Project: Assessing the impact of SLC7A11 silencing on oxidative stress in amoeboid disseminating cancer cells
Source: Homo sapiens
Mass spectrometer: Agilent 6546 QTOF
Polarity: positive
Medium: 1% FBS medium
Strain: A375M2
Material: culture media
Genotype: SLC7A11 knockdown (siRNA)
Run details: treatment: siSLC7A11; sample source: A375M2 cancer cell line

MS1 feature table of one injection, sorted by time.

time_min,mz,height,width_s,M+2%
11.31,1053.451,1.1e4,5,-
11.31,978.128,9.7e3,6,-
11.31,1141.149,8.9e3,6,-
11.33,978.203,8.6e3,7,-
11.33,913.327,7.4e3,6,-
11.53,352.122,4.3e4,5,-
11.53,132.079,2.9e4,5,-
11.53,144.079,2.3e4,5,-
11.53,107.047,1.4e4,6,-
11.53,170.058,1.1e4,5,-
11.53,129.068,9.4e3,5,-
11.53,115.052,8.0e3,4,-
11.53,142.063,7.2e3,5,-
11.54,330.141,4.5e4,6,-
11.54,103.053,3.6e4,6,-
11.54,130.063,3.2e4,6,-
11.54,146.058,3.0e4,6,-
11.54,158.082,2.9e4,6,-
11.54,126.053,2.0e4,6,-
11.54,146.094,1.9e4,6,-
11.54,104.048,1.9e4,5,-
11.54,117.056,1.7e4,6,-
11.54,263.135,1.0e4,4,-
11.54,172.073,9.2e3,5,-
11.54,192.099,8.7e3,4,-
11.54,143.071,8.6e3,5,-
11.54,313.112,7.9e3,6,-
11.54,131.047,7.9e3,4,-
11.54,203.115,7.2e3,4,-
11.71,243.085,1.3e4,4,-
11.78,196.904,7.7e3,16,-
11.79,211.141,1.1e4,22,-
11.88,273.086,1.4e4,5,-
12.01,192.098,1.7e4,4,-
12.01,102.044,1.5e4,5,-
12.01,130.070,1.2e4,5,-
12.01,795.157,7.3e3,4,-
12.01,1243.406,6.9e3,4,-
12.03,117.055,3.8e4,6,-
12.03,129.068,3.4e4,6,-
